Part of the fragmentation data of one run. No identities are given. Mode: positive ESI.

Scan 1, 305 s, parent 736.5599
* 678.5045 <100>
* 736.5573 <21>
* 184.0724 <18>

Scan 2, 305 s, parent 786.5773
* 728.5183 <100>
* 786.5725 <54>
* 701.4888 <25>
* 184.0726 <16>
* 642.4226 <4>
* 597.4826 <4>
* 601.5057 <3>
* 768.5807 <2>
* 645.5460 <2>
* 768.5441 <2>
* 700.4940 <1>
* 518.4231 <1>
* 769.5165 <1>

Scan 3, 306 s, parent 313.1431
* 149.0233 <100>
* 91.0558 <71>
* 313.1463 <63>
* 205.0865 <34>
* 59.0627 <11>
* 296.1858 <8>
* 278.2116 <7>
* 296.2352 <7>
* 121.0288 <6>
* 278.2261 <5>
* 97.0618 <5>
* 57.0725 <4>
* 196.1061 <4>
* 170.0864 <3>
* 295.2208 <3>
* 296.2154 <3>
* 271.1591 <3>
* 259.2083 <3>
* 212.1123 <3>
* 149.0777 <2>
* 277.2108 <2>
* 257.2454 <2>

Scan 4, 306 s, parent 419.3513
* 419.3507 <100>
* 153.0547 <28>
* 149.0222 <19>
* 267.1631 <8>
* 359.2351 <6>
* 293.1756 <4>
* 275.1631 <4>
* 268.1670 <4>
* 141.0536 <3>
* 71.0867 <2>
* 359.2055 <2>
* 125.0536 <2>
* 85.1042 <2>
* 167.0308 <2>
* 57.0729 <1>
* 289.1809 <1>
* 275.2685 <1>
* 127.1547 <1>
* 127.1475 <1>
* 401.3350 <1>
* 391.2373 <1>
* 359.2577 <1>

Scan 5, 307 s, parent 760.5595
* 702.5063 <100>
* 760.5662 <54>
* 700.4874 <37>
* 184.0725 <16>
* 641.4109 <4>
* 517.4233 <2>
* 450.3010 <1>
* 619.4739 <1>

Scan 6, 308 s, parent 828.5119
* 577.5201 <100>
* 828.5232 <37>
* 811.4886 <17>
* 551.4946 <6>
* 550.4946 <3>
* 549.4885 <2>
* 184.0736 <1>

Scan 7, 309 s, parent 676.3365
* 184.0727 <100>
* 185.0766 <13>
* 616.1750 <8>
* 338.3371 <3>
* 185.0935 <2>

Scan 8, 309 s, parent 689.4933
* 678.5058 <100>
* 184.0726 <35>
* 641.4061 <10>
* 671.5311 <10>
* 517.4201 <9>
* 495.4361 <5>
* 641.4407 <3>
* 491.4608 <3>
* 146.9835 <2>
* 509.4629 <2>
* 185.0748 <2>
* 574.4943 <2>
* 450.2963 <2>
* 509.4811 <2>
* 681.5242 <1>
* 642.4369 <1>

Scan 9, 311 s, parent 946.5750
* 603.5347 <100>
* 929.5464 <69>
* 946.5807 <18>
* 339.2879 <2>
* 886.4995 <1>

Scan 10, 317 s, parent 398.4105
* 59.0642 <100>
* 398.4106 <94>
* 340.3564 <45>
* 381.3326 <3>
* 363.3295 <3>
* 59.0862 <2>
* 88.1119 <2>
* 339.2665 <2>
* 381.3684 <2>
* 381.4111 <1>

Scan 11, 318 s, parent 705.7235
* 184.0731 <100>
* 366.3736 <85>
* 340.3583 <75>
* 185.0765 <29>
* 349.3466 <10>
* 703.2678 <3>
* 331.3368 <3>
* 125.0002 <3>

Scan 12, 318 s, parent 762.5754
* 704.5214 <100>
* 762.5740 <31>
* 184.0725 <14>

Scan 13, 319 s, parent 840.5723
* 624.5063 <100>
* 840.5655 <83>
* 823.5360 <66>
* 339.2892 <44>
* 363.2881 <36>
* 387.2896 <35>
* 337.2734 <20>
* 389.3051 <17>
* 805.5347 <14>
* 623.5033 <12>
* 563.5009 <10>
* 365.3038 <7>
* 361.2742 <6>
* 651.5359 <5>
* 787.5193 <3>
* 340.2922 <3>

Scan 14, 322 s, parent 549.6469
* 549.6542 <100>
* 430.3788 <28>
* 59.0642 <16>
* 475.3907 <10>
* 103.0926 <5>
* 134.1138 <4>
* 121.1002 <4>
* 102.1368 <3>
* 514.4223 <3>
* 100.1108 <2>

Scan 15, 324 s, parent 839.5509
* 623.5021 <100>
* 781.5551 <36>
* 839.5575 <34>
* 822.5339 <17>
* 650.5239 <5>
* 579.5300 <4>
* 184.0742 <3>
* 780.5600 <2>
* 339.2919 <2>
* 393.3138 <1>
* 337.2730 <1>

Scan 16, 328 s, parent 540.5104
* 540.5076 <100>
* 59.0629 <22>
* 523.3862 <7>
* 464.4516 <4>
* 264.2647 <3>
* 505.3700 <2>
* 523.4212 <2>
* 327.2021 <2>
* 102.0505 <2>
* 523.4008 <1>
* 522.4922 <1>
* 505.4700 <1>
* 482.4626 <1>
* 151.0763 <1>

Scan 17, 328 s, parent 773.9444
* 548.5408 <100>
* 274.0917 <59>
* 292.1028 <46>
* 366.1396 <44>
* 773.9362 <44>
* 715.5451 <38>
* 264.2699 <34>
* 657.2292 <28>
* 204.0857 <22>
* 454.1525 <22>
* 628.4176 <21>
* 710.5859 <19>
* 184.0694 <15>
* 138.0538 <15>
* 628.3904 <15>
* 530.5323 <11>
* 168.0685 <10>
* 566.5474 <8>
* 557.4843 <7>
* 737.4814 <7>
* 256.0811 <7>
* 728.5852 <6>

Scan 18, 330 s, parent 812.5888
* 754.5388 <100>
* 812.5897 <29>
* 184.0731 <11>
* 627.5291 <4>
* 535.5103 <1>

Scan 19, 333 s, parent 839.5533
* 623.5037 <100>
* 781.5575 <76>
* 822.5261 <19>
* 184.0728 <7>
* 780.5529 <5>

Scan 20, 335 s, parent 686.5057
* 686.5068 <100>
* 627.4355 <21>
* 545.4564 <17>
* 481.4601 <5>
* 503.4490 <1>
* 146.9813 <1>

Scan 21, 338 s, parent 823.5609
* 823.5585 <100>
* 806.5271 <65>
* 607.5059 <50>
* 540.2709 <16>
* 102.0551 <10>
* 350.3044 <8>
* 638.5218 <5>
* 359.2563 <5>
* 522.3190 <4>
* 765.5573 <3>
* 184.0725 <2>
* 741.5255 <1>
* 385.2690 <1>
* 542.2769 <1>
* 439.2227 <1>
* 305.2823 <1>
* 563.5167 <1>
* 348.2853 <1>
* 496.3474 <1>
* 361.2713 <1>
* 341.3033 <1>
* 267.2123 <1>

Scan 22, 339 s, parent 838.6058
* 780.5526 <100>
* 838.6010 <26>
* 184.0728 <10>
* 561.5228 <4>
* 653.5441 <3>
* 578.5222 <2>
* 821.5516 <2>

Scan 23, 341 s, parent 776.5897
* 718.5371 <100>
* 776.5792 <87>
* 184.0728 <22>
* 340.2943 <2>
* 339.2886 <2>

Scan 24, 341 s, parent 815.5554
* 757.5559 <100>
* 599.5023 <17>
* 184.0730 <12>
* 756.5518 <8>
* 798.5278 <3>
* 185.0764 <1>

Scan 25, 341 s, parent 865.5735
* 807.5689 <100>
* 649.5170 <70>
* 848.5359 <14>
* 184.0719 <10>
* 806.5577 <4>
* 806.5873 <3>
* 185.0757 <2>
* 847.6217 <2>

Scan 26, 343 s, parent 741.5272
* 741.5370 <100>
* 682.4546 <14>
* 184.0727 <10>
* 726.5620 <7>
* 703.5732 <6>
* 725.5581 <5>
* 704.5762 <5>
* 558.4585 <4>
* 600.4937 <3>
* 666.4824 <2>
* 667.4789 <2>
* 595.4681 <1>
* 185.0754 <1>
* 719.4683 <1>
* 146.9807 <1>
* 543.5031 <1>
* 681.4574 <1>
* 542.4928 <1>
* 536.4671 <1>
* 444.2187 <1>
* 162.9593 <1>
* 503.2986 <1>

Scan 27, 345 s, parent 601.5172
* 601.5202 <100>
* 385.2740 <24>
* 584.2930 <11>
* 341.3024 <3>
* 313.2728 <2>
* 102.0549 <1>
* 566.2595 <1>
* 135.1118 <1>

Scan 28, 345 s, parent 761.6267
* 703.5735 <100>
* 184.0728 <24>
* 761.6273 <18>
* 685.5642 <2>

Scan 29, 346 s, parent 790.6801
* 703.5749 <100>
* 184.0735 <35>
* 732.5437 <35>
* 601.5204 <12>
* 731.5379 <4>
* 685.5527 <3>
* 707.5497 <2>
* 649.5049 <2>
* 185.0759 <2>
* 773.5347 <2>
* 778.5140 <1>
* 605.5547 <1>

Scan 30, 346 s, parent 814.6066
* 756.5533 <100>
* 814.6077 <25>
* 184.0729 <12>
* 629.5450 <2>

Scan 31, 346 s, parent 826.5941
* 826.5941 <100>
* 768.5485 <36>
* 184.0718 <11>
* 809.5457 <5>
* 610.5253 <3>
* 627.5331 <2>
* 808.5933 <2>
* 640.5160 <1>
* 610.5085 <1>
* 496.3452 <1>
* 608.5198 <1>
* 568.2865 <1>
* 641.5355 <1>
* 102.0555 <1>
* 823.5054 <1>
* 569.2980 <1>
* 567.2927 <1>
* 566.5132 <1>
* 549.4995 <1>
* 739.4666 <1>
* 577.5281 <1>
* 609.5164 <1>

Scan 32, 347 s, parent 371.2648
* 371.2639 <100>
* 362.2606 <41>
* 162.9455 <23>
* 264.2663 <19>
* 354.3711 <10>
* 222.0191 <6>
* 118.9222 <5>
* 86.0978 <5>
* 354.3906 <4>
* 136.9289 <3>
* 184.0835 <3>
* 129.0585 <3>
* 93.0724 <2>
* 222.0272 <2>
* 59.0665 <1>
* 362.7577 <1>
* 341.7304 <1>
* 67.0543 <1>
* 111.0425 <1>
* 104.1134 <1>

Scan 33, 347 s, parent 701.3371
* 184.0713 <100>
* 521.5255 <53>
* 560.4720 <45>
* 683.5686 <9>
* 642.4815 <9>
* 503.4957 <8>
* 642.4583 <4>
* 560.4516 <4>

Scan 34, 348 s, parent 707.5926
* 184.0728 <100>
* 185.0754 <52>
* 705.2758 <11>
* 125.0006 <9>
* 86.0986 <4>
* 469.3118 <3>
* 524.4749 <2>
* 468.3052 <2>
* 497.3410 <2>
* 479.3320 <2>
* 166.0628 <1>

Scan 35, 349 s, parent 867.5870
* 651.5318 <100>
* 867.5806 <19>
* 850.5527 <19>

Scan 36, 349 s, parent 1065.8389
* 706.5355 <100>
* 728.5172 <36>
* 703.5704 <30>
* 184.0754 <26>
* 709.5455 <20>
* 651.5592 <19>
* 651.5351 <19>
* 768.5609 <16>
* 651.5067 <15>
* 1047.6765 <14>
* 707.5468 <11>
* 707.5267 <10>
* 718.5355 <7>
* 703.5504 <4>

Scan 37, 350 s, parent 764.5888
* 706.5361 <100>
* 623.5029 <24>
* 184.0731 <15>
* 579.5249 <7>
* 578.5235 <1>
* 577.5195 <1>

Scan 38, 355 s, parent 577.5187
* 577.5186 <100>
* 361.2734 <53>
* 560.2979 <22>
* 542.2852 <4>
* 102.0548 <3>
* 269.2240 <1>
* 265.2533 <1>
* 203.1804 <1>
* 95.0878 <1>
* 239.2374 <1>
* 81.0713 <1>
* 360.1207 <1>
* 575.6733 <1>

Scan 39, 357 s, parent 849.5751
* 732.5533 <100>
* 832.5479 <38>
* 633.5215 <37>
* 734.5569 <19>
* 184.0717 <18>
* 566.2807 <13>
* 733.5528 <9>
* 102.0575 <8>
* 385.2761 <7>
* 350.3054 <6>
* 651.5313 <4>
* 222.0119 <3>
* 650.5361 <3>
* 748.4825 <3>
* 814.5490 <2>
* 305.2828 <1>
* 522.3085 <1>
* 832.4466 <1>
* 326.2438 <1>

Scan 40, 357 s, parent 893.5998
* 677.5481 <100>
* 893.5893 <37>
* 876.5741 <17>
* 806.5690 <6>
* 339.2904 <1>
* 627.5381 <1>

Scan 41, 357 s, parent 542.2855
* 102.0553 <100>
* 542.2778 <58>
* 507.3293 <25>
* 441.2294 <18>
* 525.3510 <3>
* 269.2263 <2>
* 240.9975 <2>

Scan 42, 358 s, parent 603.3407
* 387.2889 <100>
* 586.3109 <25>
* 603.3420 <9>
* 568.3054 <3>
* 102.0555 <2>

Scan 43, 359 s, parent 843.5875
* 627.5338 <100>
* 843.5859 <17>
* 826.5573 <16>

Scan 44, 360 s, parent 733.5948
* 184.0725 <100>
* 185.0750 <47>
* 731.2086 <15>
* 125.0003 <10>
* 86.0983 <4>
* 550.4893 <3>
* 497.3423 <2>
* 495.3278 <2>

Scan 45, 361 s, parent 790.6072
* 732.5508 <100>
* 649.5178 <17>
* 184.0731 <14>
* 605.5405 <13>
* 604.5368 <3>
* 603.5312 <2>

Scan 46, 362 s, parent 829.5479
* 829.5544 <100>
* 613.5456 <20>
* 770.4810 <12>
* 812.5698 <10>
* 646.4883 <9>
* 612.5407 <5>
* 771.5714 <3>
* 611.5427 <2>
* 630.5444 <2>
* 184.0742 <1>
* 645.4803 <1>
* 769.4775 <1>
* 628.5306 <1>
* 624.5026 <1>

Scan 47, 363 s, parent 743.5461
* 732.5517 <100>
* 743.5564 <96>
* 184.0736 <26>
* 695.4580 <13>
* 571.4695 <10>
* 684.4648 <5>
* 602.5103 <3>
* 549.4851 <3>
* 725.5652 <3>
* 733.5503 <3>
* 560.4685 <2>
* 734.5626 <2>
* 146.9809 <2>
* 545.5151 <2>
* 185.0774 <2>
* 736.5702 <2>
* 733.5738 <2>
* 600.5027 <1>
* 563.5302 <1>
* 478.3133 <1>
* 735.5566 <1>

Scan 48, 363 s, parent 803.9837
* 184.0732 <100>
* 603.5381 <85>
* 604.5464 <46>
* 786.5563 <44>
* 732.5670 <43>
* 587.5466 <34>
* 732.5328 <33>
* 782.5800 <32>
* 758.5819 <25>
* 758.5531 <21>
* 720.5506 <20>
* 618.5472 <19>
* 783.5794 <16>
* 621.4800 <14>
* 185.0748 <13>
* 102.0551 <11>
* 745.5806 <10>
* 732.6039 <10>
* 604.5212 <9>
* 369.2152 <7>
* 367.1705 <7>
* 754.5154 <5>

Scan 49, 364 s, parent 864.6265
* 806.5674 <100>
* 679.5633 <97>
* 733.5521 <31>
* 540.5345 <21>
* 184.0727 <16>
* 587.5379 <11>
* 522.5220 <9>
* 732.5481 <6>
* 723.5347 <5>
* 847.5687 <4>
* 604.5347 <2>

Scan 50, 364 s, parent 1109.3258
* 732.5497 <100>
* 754.5359 <98>
* 1109.3113 <53>
* 720.5490 <13>
* 184.0738 <10>
* 695.4606 <8>
* 571.4724 <5>
* 717.5721 <5>
* 740.5867 <5>
* 719.6016 <5>
* 733.5591 <5>
* 739.5756 <3>
* 718.5984 <2>
* 755.5555 <2>
* 695.4384 <2>
* 733.5320 <1>
* 759.5754 <1>
* 755.5195 <1>
* 755.5392 <1>
* 746.5811 <1>
* 717.5975 <1>
* 718.5573 <1>

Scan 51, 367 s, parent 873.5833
* 758.5684 <100>
* 613.5546 <16>
* 657.5665 <9>
* 184.0732 <9>
* 656.5614 <4>
* 856.5956 <4>
* 655.5629 <3>
* 786.5906 <3>
* 655.5414 <2>
* 733.5735 <2>
* 732.5357 <2>
* 760.5974 <1>
* 652.5352 <1>
* 222.0083 <1>
* 856.5357 <1>

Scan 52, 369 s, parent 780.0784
* 759.5711 <100>
* 758.5695 <72>
* 760.5715 <54>
* 184.0729 <43>
* 721.4751 <23>
* 597.4841 <19>
* 185.0755 <5>
* 575.5027 <4>
* 591.5351 <4>
* 721.5588 <4>
* 733.5512 <2>
* 146.9822 <2>
* 722.5693 <1>
* 186.0789 <1>
* 732.5540 <1>

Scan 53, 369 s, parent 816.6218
* 758.5678 <100>
* 631.5566 <28>
* 184.0732 <13>
* 630.5532 <5>
* 629.5497 <4>
* 675.5356 <1>

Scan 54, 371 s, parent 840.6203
* 655.5582 <100>
* 782.5688 <85>
* 654.5530 <14>
* 699.5324 <14>
* 184.0730 <9>
* 653.5493 <9>
* 823.5694 <2>
* 624.5435 <2>
* 563.5382 <1>
* 580.5413 <1>

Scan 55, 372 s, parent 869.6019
* 653.5490 <100>
* 869.6013 <21>
* 852.5729 <18>
* 811.5940 <8>
* 782.5662 <6>
* 184.0726 <1>
* 810.5869 <1>

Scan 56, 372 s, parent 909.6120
* 909.6091 <100>
* 632.5596 <85>
* 808.5839 <54>
* 630.5529 <42>
* 631.5573 <36>
* 892.5933 <25>
* 809.5867 <14>
* 184.0726 <11>
* 629.5472 <6>
* 810.5761 <2>
* 413.3084 <2>
* 585.5693 <2>
* 628.5264 <1>
* 627.5330 <1>
* 625.5092 <1>
* 865.5264 <1>
* 860.5777 <1>

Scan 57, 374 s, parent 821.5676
* 605.5413 <100>
* 604.5385 <27>
* 804.5652 <25>
* 603.5344 <13>
* 184.0730 <10>
* 734.5599 <3>
* 339.2907 <1>
* 185.0760 <1>
* 367.3208 <1>
* 368.3253 <1>

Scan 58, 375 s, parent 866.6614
* 808.5848 <100>
* 681.5724 <10>
* 184.0731 <9>
* 589.5555 <3>
* 680.5690 <2>
* 849.5872 <1>

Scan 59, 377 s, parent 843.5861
* 785.5873 <100>
* 627.5328 <78>
* 826.5566 <15>
* 184.0724 <10>
* 784.5819 <7>
* 341.3052 <3>
* 185.0754 <2>
* 658.5720 <1>

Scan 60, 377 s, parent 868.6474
* 810.5861 <100>
* 785.5846 <15>
* 184.0722 <9>
* 809.5881 <9>
* 652.5313 <4>
* 683.5796 <4>
* 608.5573 <3>
* 851.5918 <3>
* 606.5543 <2>
* 591.5588 <2>
* 784.5931 <2>
* 185.0745 <2>
* 653.5392 <2>
* 607.5596 <1>
* 781.4531 <1>
* 651.5461 <1>
* 651.5211 <1>
* 59.0637 <1>
* 833.5978 <1>

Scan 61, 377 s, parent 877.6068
* 746.5698 <100>
* 790.5508 <34>
* 860.5837 <32>
* 661.5569 <31>
* 649.5151 <23>
* 184.0729 <14>
* 594.3148 <7>
* 819.6118 <7>
* 692.5718 <6>
* 617.5586 <5>
* 102.0562 <5>
* 600.5129 <5>
* 350.3037 <4>
* 413.3091 <3>
* 542.2867 <3>
* 760.5768 <3>
* 790.4817 <3>
* 817.4595 <2>
* 860.5328 <1>
* 759.5750 <1>
* 404.3446 <1>
* 844.4623 <1>

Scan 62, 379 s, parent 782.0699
* 184.0734 <100>
* 722.4704 <25>
* 185.0780 <14>
* 723.4628 <11>
* 760.5847 <9>
* 759.5884 <8>
* 222.0107 <7>
* 599.4989 <7>
* 563.5248 <7>
* 782.0752 <6>
* 598.4989 <5>
* 565.5369 <5>
* 565.5589 <5>
* 722.4999 <5>
* 760.5561 <4>
* 694.5657 <4>
* 598.5162 <3>

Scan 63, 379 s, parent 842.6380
* 784.5822 <100>
* 842.6266 <29>
* 184.0729 <11>
* 657.5704 <6>

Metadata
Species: Homo sapiens
Genotype: ACADM knockdown (shACADM4)
Strain: GSC 8-11
Material: cultured cells
Data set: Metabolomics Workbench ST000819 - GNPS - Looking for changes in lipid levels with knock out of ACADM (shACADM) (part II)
